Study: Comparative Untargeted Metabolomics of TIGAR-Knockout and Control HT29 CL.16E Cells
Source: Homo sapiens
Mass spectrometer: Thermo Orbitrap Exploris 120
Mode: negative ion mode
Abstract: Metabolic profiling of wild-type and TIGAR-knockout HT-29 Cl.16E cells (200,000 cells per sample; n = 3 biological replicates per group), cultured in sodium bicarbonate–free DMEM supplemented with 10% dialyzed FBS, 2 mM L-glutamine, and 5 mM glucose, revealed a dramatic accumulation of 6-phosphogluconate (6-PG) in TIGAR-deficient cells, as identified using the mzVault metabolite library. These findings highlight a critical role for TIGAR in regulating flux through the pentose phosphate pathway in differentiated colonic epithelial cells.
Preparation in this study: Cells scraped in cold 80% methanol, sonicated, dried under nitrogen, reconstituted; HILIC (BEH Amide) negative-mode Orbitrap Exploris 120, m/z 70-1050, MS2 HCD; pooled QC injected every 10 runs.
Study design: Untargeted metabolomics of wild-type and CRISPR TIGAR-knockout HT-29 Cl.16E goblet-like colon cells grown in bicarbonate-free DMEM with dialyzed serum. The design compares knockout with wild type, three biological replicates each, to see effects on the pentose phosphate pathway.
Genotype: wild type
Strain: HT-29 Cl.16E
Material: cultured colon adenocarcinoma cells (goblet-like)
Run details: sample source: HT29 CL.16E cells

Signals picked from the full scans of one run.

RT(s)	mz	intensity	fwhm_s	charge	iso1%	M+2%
89	251.0377	5.3e5	3	-	-	-
90	140.9863	9.8e5	22	-	-	-
90	163.0401	9.1e5	13	1	10	-
91	108.9020	7.3e5	22	-	-	-
91	196.0113	4.8e5	6	-	-	-
91	198.0141	8.9e5	12	-	-	-
92	192.0489	6.6e5	3	-	-	-
92	200.0499	6.4e5	19	-	-	-
92	91.0553	1.3e6	13	-	-	-
92	304.1071	6.8e5	80	-	-	-
92	509.2885	6.3e5	4	1	32	-
92	333.0916	5.4e5	3	-	-	-
92	379.0617	1.9e6	4	1	22	66
93	196.0171	2.4e6	14	-	-	-
93	87.0087	2.7e6	8	1	4	-
94	152.0273	7.1e5	14	-	-	-
96	619.3368	1.8e6	3	1	33	33
99	166.0179	6.5e5	12	-	-	-
100	101.0356	1.3e6	4	-	-	-
101	226.0276	9.2e5	4	1	14	36
101	513.3200	1.4e6	7	-	-	-
101	778.5523	4.8e5	24	-	-	-
104	400.1009	5.8e5	112	-	-	-
104	842.5500	5.4e5	26	1	64	-
104	850.4901	4.8e5	8	-	-	-
105	840.5324	9.4e5	10	-	-	-
105	398.1039	1.4e6	112	-	-	-
107	816.5330	6.6e5	28	-	-	-
108	333.1112	5.2e5	8	-	-	-
110	820.5636	2.2e6	27	1	56	-
110	342.0775	6.0e5	109	-	-	-
110	129.0557	6.0e6	6	-	-	-
110	553.2766	1.1e6	34	-	-	-
110	818.5484	9.9e5	24	-	-	-
110	814.5171	5.6e5	26	-	-	-
111	822.5590	8.0e5	25	-	-	-
114	277.0137	6.5e5	33	-	-	-
115	130.0591	5.5e5	22	-	-	-
116	349.1054	2.1e6	10	-	-	-
117	276.0296	8.8e5	62	-	-	-
117	351.1024	7.0e5	9	-	-	-
118	796.5443	8.4e5	18	-	-	-
120	300.0396	5.6e5	71	-	-	-
124	790.5163	7.2e5	37	-	-	-
125	752.5366	7.6e5	46	-	-	-
126	99.0088	5.8e5	18	-	-	-
127	348.1326	8.9e5	108	-	-	-
127	554.2894	1.4e6	36	-	-	-
128	552.2732	3.6e6	41	-	-	-
128	555.2926	5.0e5	16	-	-	-
129	474.2624	1.0e6	12	1	28	-
129	206.0207	5.2e5	19	-	-	-
129	476.2781	1.2e6	12	-	-	-
132	765.5038	1.3e6	47	-	-	-
132	171.0564	5.4e5	27	-	-	-
132	111.0200	5.2e5	7	-	-	-
133	528.2732	4.6e6	43	1	30	-
133	764.5004	3.0e6	47	-	-	-
133	768.5120	2.2e6	47	1	50	-
133	172.0404	6.4e5	26	-	-	-
134	767.5196	3.0e6	47	-	-	-
135	193.9791	8.7e5	73	-	-	-
135	513.3200	7.3e5	5	1	34	-
135	96.9601	7.2e5	8	-	-	-
136	530.2894	6.3e5	39	1	33	-
136	94.9808	1.3e6	7	-	-	-
137	75.0088	1.0e6	24	-	-	-
138	119.9761	6.0e6	4	-	-	-
138	242.0251	9.0e5	19	-	-	-
139	506.2888	3.4e6	42	1	26	-
139	746.5132	9.8e5	13	1	51	-
139	139.9381	6.1e5	66	-	-	-
139	183.0066	5.1e6	8	-	-	-
139	185.0036	1.7e6	8	-	-	-
140	177.0404	1.5e6	22	-	-	-
141	115.0401	3.1e6	11	1	7	-
141	240.0281	2.4e6	21	-	-	-
141	87.0087	2.8e6	12	-	-	-
143	332.0591	1.8e6	22	-	-	-
143	766.0037	5.7e5	42	-	-	-
144	738.4849	2.4e6	27	1	41	29
144	279.0293	5.9e5	36	-	-	-
145	526.2575	3.6e6	39	1	31	-
145	720.4975	1.2e6	11	1	48	-
145	334.0560	7.2e5	17	-	-	-
145	722.5138	6.1e5	13	1	53	-
145	740.5006	6.0e5	22	1	52	-
146	802.0059	5.6e5	1	-	-	-
146	80.9652	3.7e6	6	-	-	-
146	157.0771	6.9e5	30	-	-	-
147	243.0962	2.2e6	5	-	-	-
147	287.0861	6.6e5	6	-	-	-
147	201.0670	8.0e5	33	-	-	-
148	238.0122	1.0e6	5	-	-	-
148	551.9937	4.9e5	1	-	-	-
148	137.9867	1.3e6	12	-	-	-
149	504.2731	7.1e5	25	-	-	-
150	930.2622	4.8e5	9	-	-	-
150	72.9431	1.2e6	73	-	-	-
151	144.9700	5.8e5	64	-	-	-
151	122.9758	5.8e6	2	-	-	-
151	497.6588	5.1e5	16	-	-	-
152	695.3327	1.2e6	39	-	-	-
152	499.6559	5.8e5	18	-	-	-
153	195.0081	6.2e5	5	-	-	-
153	942.5146	6.5e5	5	-	-	-
154	980.6791	1.2e6	50	-	-	-
154	158.8709	6.8e5	8	-	-	-
154	114.9363	4.0e6	7	-	-	-
154	123.9021	2.9e6	9	-	-	-
154	116.9345	2.1e6	7	-	-	-
154	125.8991	8.3e5	8	-	-	-
154	498.9902	6.7e5	4	-	-	-
154	730.0026	6.4e5	16	-	-	-
155	870.6783	4.8e5	6	-	-	-
155	838.5054	8.5e5	7	-	-	-
155	169.8336	1.1e6	14	-	-	-
155	874.6729	8.1e5	34	-	-	-
155	149.9867	5.7e5	12	-	-	-
155	712.4691	5.0e5	17	1	42	-
156	167.8367	1.2e6	12	-	-	-
156	927.6761	4.8e5	6	-	-	-
156	125.9003	1.1e6	9	-	-	-
156	871.3442	7.1e5	26	-	-	-
156	233.0246	4.8e5	15	-	-	-
157	212.0331	3.2e6	32	-	-	-
157	214.0302	1.2e6	31	-	-	-
157	231.0277	1.1e6	18	-	-	-
157	875.3386	7.1e5	24	-	-	-
157	834.6778	5.3e5	24	-	-	-
158	500.3215	5.3e5	8	-	-	-
158	692.6698	5.2e5	32	-	-	-
158	839.3374	1.1e6	45	-	-	-
159	478.2573	1.9e6	28	-	-	-
159	943.0138	7.8e5	21	-	-	-
159	944.6779	5.6e5	17	-	-	-
159	391.0698	5.1e5	10	-	-	-
159	70.9461	1.7e6	83	-	-	-
159	836.0091	1.7e6	39	-	-	-
159	142.9729	1.6e6	73	-	-	-
159	689.9960	6.2e5	3	-	-	-
159	836.6746	1.4e6	48	-	-	-
159	945.0111	1.2e6	35	-	-	-
159	195.9761	1.1e6	65	-	-	-
159	927.0102	6.5e5	4	-	-	-
159	197.9732	5.9e5	68	-	-	-
159	766.6695	5.6e5	30	-	-	-
160	694.0015	1.0e6	51	-	-	-
160	783.0058	7.2e5	20	1	71	-
160	835.5093	5.0e5	4	-	-	-
160	695.9984	1.2e6	44	-	-	-
160	765.3380	6.0e5	6	-	-	-
160	926.3446	5.1e5	20	-	-	-
160	242.1762	1.7e6	3	1	18	-
161	305.0966	9.5e5	4	-	-	-
161	116.0353	4.9e5	29	-	-	-
161	840.0032	1.2e6	39	1	31	-
161	946.5089	6.5e5	11	-	-	-
161	980.0134	1.2e6	39	1	28	-
162	214.0205	7.0e5	12	-	-	-
162	978.0163	7.2e5	29	-	-	-
163	215.0142	3.2e6	16	-	-	-
163	149.0244	2.8e6	18	1	11	-
163	944.0123	1.4e6	37	-	-	-
163	87.9726	1.2e6	67	-	-	-
163	785.0030	8.3e5	42	-	-	-
163	946.0095	1.2e6	23	-	-	-
163	693.3355	7.8e5	21	-	-	-
163	1014.6833	5.4e5	8	-	-	-
163	981.3449	1.1e6	46	-	-	-
163	872.0100	9.6e5	35	1	22	-
163	783.6713	6.3e5	27	-	-	-
163	945.3434	5.8e5	15	-	-	-
163	942.0151	7.2e5	6	-	-	-
163	121.0295	6.9e5	19	-	-	-
163	983.3423	4.9e5	6	-	-	-
163	932.2597	4.7e5	12	1	78	-
164	124.9716	1.5e6	19	-	-	-
164	1016.0144	6.4e5	15	-	-	-
164	94.9808	4.1e6	20	-	-	-
164	872.6758	1.0e6	32	-	-	-
164	839.0055	1.0e6	32	-	-	-
164	835.3434	8.1e5	39	-	-	-
164	125.9464	4.8e5	61	-	-	-
164	89.9696	8.4e5	65	-	-	-
165	696.6641	8.3e5	33	-	-	-
165	140.9863	2.8e6	19	-	-	-
165	714.5081	6.5e5	6	1	48	-
165	479.2776	5.1e5	13	-	-	-
165	123.9493	5.0e5	64	-	-	-
165	1015.3485	4.9e5	11	-	-	-
165	838.6717	1.3e6	39	-	-	-
165	697.3298	6.3e5	29	-	-	-
166	944.5117	1.0e6	40	-	-	-
166	873.3414	9.7e5	23	1	23	-
166	785.6685	5.1e5	20	-	-	-
166	945.2580	5.0e5	6	-	-	-
166	497.2883	4.7e5	10	-	-	-
166	838.0060	2.6e6	42	-	-	-
166	79.9573	1.5e6	18	-	-	-
